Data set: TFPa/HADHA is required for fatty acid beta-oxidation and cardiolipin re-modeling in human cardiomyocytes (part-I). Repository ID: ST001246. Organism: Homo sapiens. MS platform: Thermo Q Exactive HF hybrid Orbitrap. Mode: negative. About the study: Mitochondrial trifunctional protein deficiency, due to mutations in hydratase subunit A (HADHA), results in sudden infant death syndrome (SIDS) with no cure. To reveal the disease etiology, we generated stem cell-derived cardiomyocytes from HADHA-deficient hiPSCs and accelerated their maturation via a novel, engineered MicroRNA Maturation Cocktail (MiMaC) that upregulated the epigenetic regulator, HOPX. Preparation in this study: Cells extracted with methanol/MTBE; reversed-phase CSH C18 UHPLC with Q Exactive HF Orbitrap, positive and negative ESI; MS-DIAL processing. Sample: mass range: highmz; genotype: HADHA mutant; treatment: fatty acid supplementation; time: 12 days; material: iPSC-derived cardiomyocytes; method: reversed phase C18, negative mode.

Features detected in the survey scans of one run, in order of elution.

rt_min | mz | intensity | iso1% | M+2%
8.26 | 1639.9150 | 5.3e4 | - | -
8.26 | 1474.7637 | 3.9e4 | - | -
8.26 | 1614.8844 | 3.5e4 | - | -
8.26 | 1513.9382 | 3.1e4 | - | -
8.26 | 1675.9473 | 2.7e4 | 76 | -
8.26 | 1736.9568 | 1.8e4 | - | -
8.26 | 1474.2013 | 4.3e4 | 95 | -
8.26 | 1655.9604 | 3.3e4 | - | -
8.27 | 1517.9445 | 1.1e5 | - | -
8.27 | 1519.9560 | 1.0e5 | - | -
8.27 | 1563.9507 | 9.5e4 | 94 | 48
8.27 | 1511.9370 | 5.4e4 | 102 | -
8.27 | 1645.9543 | 5.3e4 | - | -
8.27 | 1661.9800 | 4.9e4 | - | -
8.27 | 1346.9205 | 4.9e4 | 40 | 21
8.27 | 1593.9341 | 4.1e4 | 89 | -
8.27 | 1647.9615 | 3.4e4 | 40 | -
8.27 | 1681.9534 | 2.9e4 | - | -
8.27 | 1621.9936 | 2.6e4 | 97 | -
8.27 | 1536.9557 | 2.2e4 | - | -
8.27 | 1591.9267 | 2.2e4 | - | -
8.27 | 1602.9351 | 2.2e4 | 89 | -
8.27 | 1739.9178 | 1.9e4 | - | -
8.27 | 1596.8905 | 2.6e4 | 87 | -
8.27 | 1727.9605 | 2.2e4 | 87 | -
8.27 | 1679.9448 | 2.0e4 | - | -
8.27 | 1664.9438 | 1.8e4 | - | -
8.27 | 1582.9472 | 7.4e4 | - | -
8.27 | 1611.8802 | 4.0e4 | - | -
8.27 | 1662.9482 | 3.8e4 | - | -
8.27 | 1640.9176 | 3.8e4 | - | -
8.27 | 1367.8993 | 1.9e4 | 81 | -
8.28 | 1571.9537 | 1.0e5 | - | -
8.28 | 1599.9505 | 7.0e4 | 78 | 50
8.28 | 1557.9268 | 7.0e4 | - | -
8.28 | 1638.9097 | 6.5e4 | - | -
8.28 | 1646.9572 | 5.1e4 | - | -
8.28 | 1677.9371 | 2.9e4 | - | -
8.28 | 1547.9055 | 2.5e4 | - | -
8.28 | 1518.9473 | 1.2e5 | - | -
8.28 | 1558.9540 | 1.1e5 | 77 | 41
8.28 | 1659.9763 | 8.7e4 | 95 | -
8.28 | 1345.9175 | 5.4e4 | - | -
8.28 | 1653.9538 | 5.3e4 | - | -
8.28 | 1475.1553 | 3.2e4 | - | -
8.28 | 1675.9363 | 2.1e4 | - | -
8.28 | 1632.9031 | 1.8e4 | - | -
8.30 | 1461.3382 | 7.7e4 | 87 | 79
8.30 | 1654.9599 | 5.3e4 | - | -
8.30 | 1470.3639 | 5.0e4 | 112 | 101
8.30 | 1473.7602 | 3.8e4 | 86 | -
8.30 | 1663.9491 | 3.6e4 | - | -
8.30 | 1721.9223 | 2.3e4 | 50 | -
8.30 | 1698.8706 | 1.9e4 | - | -
8.30 | 1740.9225 | 1.8e4 | - | -
8.30 | 1486.3557 | 5.2e4 | 134 | -
8.30 | 1459.3362 | 3.7e4 | 134 | -
8.30 | 1683.9468 | 1.8e4 | - | -
8.30 | 1374.9426 | 5.9e4 | - | -
8.30 | 1469.3681 | 3.3e4 | - | -
8.30 | 1595.8934 | 2.2e4 | - | -
8.32 | 1457.9492 | 4.8e4 | 107 | 50
8.32 | 1438.9775 | 2.0e4 | - | -
8.32 | 1501.9097 | 2.7e4 | - | -
8.33 | 1609.9128 | 2.0e4 | - | -
8.35 | 1560.8903 | 2.2e4 | - | -
8.37 | 1477.8904 | 1.1e5 | 79 | 61
8.37 | 1606.9599 | 6.0e4 | 86 | -
8.37 | 1569.9253 | 4.0e4 | 68 | -
8.37 | 1559.8830 | 2.3e4 | - | -
8.37 | 1652.9319 | 1.8e4 | - | -
8.37 | 1583.9442 | 6.2e4 | 79 | 45
8.37 | 1603.9856 | 5.9e4 | 102 | -
8.37 | 1441.9126 | 5.2e4 | 102 | -
8.37 | 1482.9233 | 3.7e4 | 93 | -
8.37 | 1461.9898 | 3.0e4 | 113 | 45
8.37 | 1544.9658 | 2.9e4 | 131 | -
8.37 | 1665.9383 | 2.5e4 | 79 | -
8.37 | 1661.9539 | 2.2e4 | - | -
8.37 | 1398.1518 | 2.0e4 | 86 | -
8.37 | 1686.9840 | 1.8e4 | - | -
8.39 | 1661.9665 | 2.2e4 | - | -
8.39 | 1680.9649 | 2.0e4 | - | -
8.40 | 1623.9110 | 2.1e4 | 81 | -
8.40 | 1719.9128 | 1.9e4 | - | -
8.41 | 1561.8644 | 4.2e4 | - | -
8.41 | 1678.9424 | 3.5e4 | - | -
8.41 | 1335.3439 | 2.9e4 | 111 | 108
8.41 | 1486.9437 | 2.8e4 | - | -
8.41 | 1667.9215 | 2.7e4 | 97 | 74
8.41 | 1545.9513 | 2.3e4 | - | -
8.41 | 1350.3602 | 1.8e4 | - | -
8.41 | 1578.9708 | 1.1e5 | - | -
8.41 | 1585.9054 | 7.4e4 | - | -
8.41 | 1571.9620 | 6.9e4 | 90 | 48
8.41 | 1597.9535 | 6.2e4 | 53 | 61
8.41 | 1590.8972 | 5.4e4 | - | -
8.41 | 1635.9291 | 4.5e4 | - | -
8.41 | 1629.9183 | 3.7e4 | - | -
8.41 | 1563.9556 | 3.7e4 | 139 | 60
8.41 | 1632.9429 | 3.1e4 | 66 | -
8.41 | 1663.9425 | 3.1e4 | 72 | -
8.41 | 1625.9184 | 3.0e4 | - | -
8.41 | 1563.8596 | 3.0e4 | 72 | -
8.41 | 1691.9555 | 2.8e4 | - | -
8.41 | 1541.9152 | 2.7e4 | 51 | -
8.41 | 1644.8803 | 2.5e4 | - | -
8.41 | 1539.9139 | 2.5e4 | - | -
8.41 | 1593.9245 | 2.3e4 | - | -
8.41 | 1654.9631 | 2.3e4 | - | -
8.41 | 1708.9277 | 1.8e4 | - | -
8.41 | 1647.8529 | 1.8e4 | - | -
8.41 | 1547.8841 | 2.3e4 | - | -
8.41 | 1352.3576 | 2.2e4 | - | -
8.41 | 1685.9352 | 2.0e4 | - | -
8.42 | 1661.9586 | 2.1e4 | - | -
8.43 | 1508.9388 | 1.1e5 | 96 | 46
8.43 | 1506.9035 | 1.1e5 | 68 | -
8.43 | 1595.9375 | 8.4e4 | 85 | -
8.43 | 1603.9412 | 8.0e4 | 88 | 67
8.43 | 1586.9106 | 6.8e4 | - | -
8.43 | 1517.9479 | 5.6e4 | - | -
8.43 | 1461.9126 | 5.2e4 | 125 | 71
8.43 | 1543.9244 | 4.8e4 | 89 | -
8.43 | 1692.9611 | 4.1e4 | - | -
8.43 | 1562.8660 | 4.1e4 | - | -
8.43 | 1425.7658 | 3.5e4 | - | -
8.43 | 1485.9375 | 3.3e4 | - | -
8.43 | 1626.9284 | 3.2e4 | - | -
8.43 | 1616.9110 | 2.7e4 | - | -
8.43 | 1516.9461 | 2.6e4 | - | -
8.43 | 1721.9237 | 2.1e4 | - | -
8.44 | 1424.1740 | 9.3e4 | 68 | 40
8.44 | 1423.7582 | 8.7e4 | - | -
8.44 | 1588.8821 | 6.1e4 | 108 | -
8.44 | 1525.8998 | 5.2e4 | 71 | -
8.44 | 1628.9141 | 4.4e4 | - | -
8.44 | 1663.9286 | 3.9e4 | - | -
8.44 | 1631.9370 | 3.5e4 | - | -
8.44 | 1677.9390 | 3.5e4 | - | -
8.44 | 1424.2324 | 3.2e4 | - | -
8.44 | 1653.9545 | 3.2e4 | - | -
8.44 | 1423.6985 | 3.1e4 | - | -
8.44 | 1679.9572 | 3.1e4 | - | -
8.44 | 1443.4391 | 3.0e4 | 57 | -
8.44 | 1711.9329 | 2.9e4 | - | -
8.44 | 1430.9819 | 2.6e4 | 49 | -
8.44 | 1618.9134 | 2.2e4 | - | -
8.44 | 1408.9419 | 2.1e4 | - | -
8.44 | 1671.9130 | 3.2e4 | - | -
8.44 | 1633.9316 | 2.6e4 | 101 | -
8.44 | 1658.9284 | 2.0e4 | - | -
8.44 | 1410.2665 | 1.7e4 | - | -
8.45 | 1515.9411 | 6.7e4 | - | -
8.45 | 1429.9766 | 4.9e4 | - | -
8.45 | 1591.9145 | 3.0e4 | - | -
8.45 | 1426.1369 | 2.2e4 | - | -
8.45 | 1545.8847 | 3.2e4 | 141 | -
8.45 | 1693.9249 | 2.6e4 | - | -
8.45 | 1672.9177 | 2.4e4 | - | -
8.45 | 1223.9115 | 2.3e4 | - | -
8.46 | 1657.9270 | 2.6e4 | - | -
8.46 | 1695.9288 | 2.3e4 | - | -
8.46 | 1587.8813 | 6.1e4 | - | -
8.46 | 1574.9053 | 3.5e4 | - | -
8.46 | 1279.9999 | 2.9e4 | - | -
8.47 | 1612.9274 | 1.2e5 | 83 | -
8.47 | 1633.9103 | 4.1e4 | - | -
8.47 | 1591.8937 | 3.8e4 | - | -
8.47 | 1457.4558 | 3.3e4 | - | -
8.47 | 1689.9288 | 3.0e4 | - | -
8.47 | 1657.9565 | 2.5e4 | - | -
8.48 | 1569.9397 | 9.2e4 | - | -
8.48 | 1616.9276 | 6.7e4 | - | -
8.48 | 1511.9522 | 6.5e4 | 73 | -
8.48 | 1607.9247 | 4.7e4 | - | -
8.48 | 1542.9631 | 4.5e4 | - | -
8.48 | 1699.9392 | 2.1e4 | - | -
8.48 | 1573.8975 | 4.4e4 | - | -
8.48 | 1645.9445 | 1.9e4 | - | -
8.48 | 1652.9333 | 5.0e4 | - | -
8.48 | 1456.4521 | 4.3e4 | - | -
8.48 | 1384.8431 | 4.2e4 | - | -
8.48 | 1385.7807 | 3.2e4 | - | -
8.49 | 1470.4622 | 8.2e4 | - | -
8.49 | 1537.9733 | 5.1e4 | - | -
8.49 | 1436.9618 | 3.2e4 | - | -
8.50 | 1611.9225 | 1.1e5 | - | -
8.50 | 1551.9159 | 9.6e4 | 89 | -
8.50 | 1449.7044 | 9.6e4 | - | -
8.50 | 1570.9427 | 7.3e4 | - | -
8.50 | 1565.9290 | 6.5e4 | - | -
8.50 | 1567.9345 | 6.3e4 | 69 | -
8.50 | 1456.9962 | 6.2e4 | - | -
8.50 | 1571.8871 | 5.4e4 | - | -
8.50 | 1449.6459 | 5.0e4 | - | -
8.50 | 1651.9313 | 4.4e4 | - | -
8.50 | 1528.0311 | 4.2e4 | - | -
8.51 | 1451.7712 | 1.2e5 | - | -
8.51 | 1461.9698 | 4.7e4 | - | -
8.52 | 1576.9502 | 1.3e5 | - | -
8.52 | 1469.4497 | 1.3e5 | - | -
8.52 | 1550.9330 | 1.1e5 | - | -
8.52 | 1450.2559 | 1.1e5 | - | -
8.52 | 1489.9342 | 9.8e4 | 48 | 35
8.52 | 1597.9885 | 7.4e4 | 84 | -
8.52 | 1572.8931 | 6.6e4 | - | -
8.52 | 1703.9482 | 5.7e4 | - | -
8.52 | 1654.9344 | 5.1e4 | - | -
8.52 | 1482.4640 | 5.1e4 | 101 | -
8.52 | 1472.4633 | 5.0e4 | - | -
8.52 | 1393.9108 | 3.7e4 | - | -
8.52 | 1660.9558 | 3.2e4 | - | -
8.52 | 1631.9587 | 8.1e4 | - | -
8.52 | 1591.9052 | 3.8e4 | - | -
8.52 | 1633.9393 | 3.0e4 | - | -
8.52 | 1637.9559 | 1.1e5 | - | -
8.52 | 1566.9426 | 6.7e4 | - | -
8.52 | 1697.9219 | 5.2e4 | 60 | -
8.52 | 1472.7474 | 4.6e4 | - | -
8.52 | 1465.2818 | 4.0e4 | - | -
8.52 | 1606.9155 | 4.0e4 | 140 | -
8.52 | 1407.9311 | 3.3e4 | - | -
8.52 | 1466.3042 | 3.3e4 | - | -
8.52 | 1712.9604 | 1.9e4 | - | -
8.53 | 1533.9227 | 1.3e5 | - | -
8.53 | 1577.9390 | 8.8e4 | 73 | -
8.53 | 1614.9019 | 8.0e4 | 134 | -
8.53 | 1653.9347 | 5.6e4 | - | -
8.53 | 1385.9490 | 5.6e4 | 86 | -
8.53 | 1434.9549 | 4.8e4 | - | -
8.53 | 1575.9563 | 1.3e5 | - | -
8.53 | 1523.8931 | 5.3e4 | 88 | -
8.53 | 1704.9590 | 4.5e4 | - | -
8.53 | 1568.9373 | 4.5e4 | - | -
8.53 | 1593.9329 | 3.5e4 | - | -
8.53 | 1658.9491 | 3.0e4 | - | -
8.53 | 1392.9064 | 2.9e4 | - | -
8.55 | 1590.8768 | 3.2e4 | - | -
8.55 | 1607.9450 | 2.6e4 | - | -
8.55 | 1436.9630 | 2.2e4 | - | -
8.55 | 1638.9444 | 1.1e5 | - | -
8.55 | 1617.9171 | 4.7e4 | - | -
8.55 | 1371.9321 | 3.9e4 | - | -
8.55 | 1718.9796 | 2.4e4 | - | -
8.55 | 1696.9304 | 2.4e4 | - | -
8.55 | 1546.8942 | 2.3e4 | - | -
8.55 | 1516.9537 | 2.1e4 | - | -
8.55 | 1734.9484 | 2.0e4 | - | -
8.56 | 1592.9142 | 3.1e4 | - | -
8.56 | 1563.9548 | 2.2e4 | - | -
8.56 | 1503.9089 | 2.1e4 | - | -
8.56 | 1659.9429 | 3.7e4 | 68 | -
8.56 | 1693.9299 | 2.3e4 | - | -
8.56 | 1657.9737 | 5.3e4 | - | -
8.56 | 1567.9601 | 4.2e4 | - | -
8.56 | 1697.9208 | 3.6e4 | - | -
8.56 | 1677.9541 | 3.2e4 | - | -
8.56 | 1720.9350 | 3.2e4 | - | -
8.56 | 1644.9398 | 2.7e4 | - | -
8.56 | 1222.9103 | 2.1e4 | - | -
8.56 | 1713.9503 | 2.0e4 | - | -
8.56 | 1372.9342 | 1.9e4 | - | -
8.57 | 1414.9789 | 2.1e4 | - | -
8.57 | 1633.9153 | 3.3e4 | - | -
8.58 | 1411.9662 | 1.2e5 | 89 | 42
8.58 | 1519.9576 | 1.2e5 | 96 | -
8.58 | 1514.9481 | 6.4e4 | 66 | -
8.58 | 1601.9655 | 6.4e4 | - | -
8.58 | 1476.2148 | 6.1e4 | - | -
8.58 | 1647.9681 | 6.0e4 | 101 | 60
8.58 | 1655.9696 | 5.4e4 | 89 | -
8.58 | 1475.7760 | 5.3e4 | 94 | 43
8.58 | 1433.9496 | 4.6e4 | 83 | -
8.58 | 1695.9061 | 3.2e4 | 67 | -
8.58 | 1598.9076 | 3.2e4 | 100 | -
8.58 | 1478.2237 | 2.6e4 | - | -
8.58 | 1672.8762 | 2.1e4 | - | -
8.58 | 1476.2789 | 1.9e4 | 255 | -
8.58 | 1668.9385 | 1.9e4 | - | -
8.58 | 1698.9059 | 1.8e4 | - | -
8.58 | 1565.9649 | 1.2e5 | 86 | 40
8.58 | 1560.9707 | 1.2e5 | 72 | 35
8.58 | 1661.9910 | 1.1e5 | 88 | -
8.58 | 1573.9708 | 1.0e5 | 108 | -
8.58 | 1584.9611 | 8.7e4 | - | -
8.58 | 1639.9419 | 8.3e4 | 73 | 66
8.58 | 1595.9479 | 5.3e4 | - | -
8.58 | 1603.9697 | 4.6e4 | - | -
8.58 | 1431.9694 | 3.6e4 | - | -
8.58 | 1743.9882 | 2.8e4 | - | -
8.58 | 1625.0115 | 2.6e4 | 74 | -
8.58 | 1618.9313 | 2.2e4 | 33 | -
8.58 | 1475.7140 | 2.1e4 | 96 | -
8.58 | 1495.4730 | 1.8e4 | - | -
8.59 | 1715.9388 | 2.4e4 | 104 | -
8.59 | 1723.9318 | 2.0e4 | - | -
8.59 | 1729.9737 | 2.3e4 | - | -
8.59 | 1594.9432 | 1.8e4 | - | -
8.59 | 1616.8953 | 3.8e4 | - | -
8.59 | 1604.9689 | 2.9e4 | 82 | -
8.60 | 1553.0338 | 1.9e4 | - | -
8.60 | 1432.9758 | 3.6e4 | - | -
8.60 | 1730.9785 | 2.5e4 | - | -
8.60 | 1683.9648 | 2.3e4 | 80 | -
8.60 | 1724.9432 | 1.8e4 | - | -
8.60 | 1678.9512 | 2.9e4 | - | -
8.61 | 1684.9866 | 2.0e4 | - | -
8.61 | 1722.9253 | 2.0e4 | - | -
8.61 | 1602.9687 | 5.7e4 | - | -
8.61 | 1663.9801 | 3.7e4 | 130 | 99
8.61 | 1440.9942 | 3.5e4 | - | -
8.61 | 1681.9509 | 2.1e4 | - | -
8.61 | 1563.9799 | 2.1e4 | 54 | -
8.62 | 1459.9671 | 8.0e4 | 86 | 49
8.62 | 1457.9880 | 5.4e4 | 94 | -
8.62 | 1698.8900 | 1.9e4 | 95 | 45
8.62 | 1568.9700 | 1.9e4 | - | -
8.64 | 1439.9896 | 9.1e4 | - | -
8.64 | 1347.9329 | 3.8e4 | 91 | -
8.64 | 1548.9869 | 2.6e4 | - | -
8.64 | 1564.3717 | 4.3e4 | - | -
8.64 | 1545.3853 | 4.3e4 | 87 | 57
8.64 | 1537.3526 | 4.2e4 | - | -
8.64 | 1533.3552 | 2.6e4 | 145 | -
8.64 | 1543.3809 | 2.4e4 | - | -
8.64 | 1539.3511 | 2.1e4 | - | -
8.64 | 1604.9343 | 1.9e4 | - | -
8.66 | 1561.3751 | 6.3e4 | 95 | 102
8.66 | 1535.3539 | 5.1e4 | 96 | -
8.66 | 1560.3751 | 3.8e4 | - | -
8.66 | 1544.3852 | 3.5e4 | - | -
8.66 | 1565.3682 | 2.9e4 | - | -
8.66 | 1538.3551 | 2.6e4 | - | -
8.66 | 1377.9609 | 1.8e4 | - | -
8.67 | 1548.3840 | 1.7e4 | - | -
8.67 | 1610.9764 | 2.3e4 | - | -
8.67 | 1587.9793 | 1.8e4 | - | -
8.67 | 1486.9831 | 3.4e4 | 56 | -
8.69 | 1395.9309 | 1.0e5 | 87 | -
8.69 | 1466.0073 | 4.7e4 | - | -
8.69 | 1663.9642 | 2.9e4 | - | -
8.69 | 1591.9771 | 2.2e4 | 100 | 48
8.69 | 1537.8657 | 1.8e4 | 71 | -
8.70 | 1376.9599 | 4.1e4 | - | -
8.70 | 1407.9744 | 2.6e4 | - | -
8.70 | 1687.9989 | 2.0e4 | - | -
8.70 | 1682.9829 | 1.8e4 | - | -
8.70 | 1480.9085 | 7.9e4 | 88 | 48
8.70 | 1608.9754 | 6.5e4 | 77 | -
8.70 | 1443.9296 | 4.7e4 | - | -
8.70 | 1547.9846 | 3.8e4 | - | -
8.70 | 1280.0000 | 2.0e4 | - | -
8.71 | 1527.0128 | 1.3e5 | - | -
8.71 | 1464.0031 | 1.1e5 | 92 | -
8.71 | 1606.0061 | 7.7e4 | 91 | 74
8.71 | 1585.9627 | 7.3e4 | - | -
8.71 | 1484.9352 | 4.8e4 | - | -
8.71 | 1600.9797 | 3.4e4 | - | -
8.71 | 1645.9066 | 2.6e4 | 73 | -
8.71 | 1567.8903 | 2.5e4 | - | -
8.71 | 1670.9308 | 2.5e4 | - | -
8.71 | 1400.1687 | 2.4e4 | - | -
8.71 | 1634.9548 | 2.3e4 | - | -
8.71 | 1673.9792 | 1.9e4 | - | -
8.71 | 1631.9325 | 2.0e4 | - | -
8.72 | 1479.9044 | 7.7e4 | - | -
8.72 | 1693.9631 | 2.8e4 | - | -
8.72 | 1408.9745 | 2.2e4 | 75 | -
8.72 | 1624.9272 | 2.1e4 | - | -
8.72 | 1562.9072 | 2.0e4 | - | -
8.72 | 1618.9299 | 2.0e4 | - | -
8.72 | 1602.9580 | 1.8e4 | - | -
8.72 | 1375.9569 | 1.2e5 | - | -
8.72 | 1605.9780 | 7.1e4 | - | -
8.72 | 1587.9227 | 6.5e4 | 114 | -
8.72 | 1599.9724 | 5.8e4 | - | -
8.72 | 1586.9739 | 5.5e4 | - | -
8.72 | 1485.9701 | 5.2e4 | 46 | 64
8.72 | 1564.8803 | 4.9e4 | - | -
8.72 | 1550.0094 | 4.7e4 | - | -
8.72 | 1444.9366 | 4.6e4 | - | -
8.72 | 1433.9876 | 4.3e4 | 68 | -
8.72 | 1665.9404 | 4.2e4 | 84 | 66
8.72 | 1545.9712 | 4.1e4 | - | -
8.72 | 1629.9335 | 3.1e4 | - | -
8.72 | 1549.9002 | 2.6e4 | - | -
8.72 | 1400.7645 | 2.1e4 | - | -
8.72 | 1431.9869 | 3.5e4 | - | -
8.72 | 1541.9349 | 2.9e4 | 87 | -
8.72 | 1727.8986 | 2.0e4 | - | -
8.72 | 1715.9402 | 1.8e4 | - | -
8.72 | 1648.8705 | 1.8e4 | - | -
8.74 | 1508.9190 | 1.3e5 | - | -
8.74 | 1512.9630 | 6.1e4 | - | -
8.74 | 1565.8750 | 4.5e4 | 66 | -
8.74 | 1680.9623 | 3.0e4 | - | -
8.74 | 1696.9411 | 2.9e4 | - | -
8.74 | 1577.9358 | 2.2e4 | - | -
8.74 | 1347.9315 | 2.1e4 | - | -
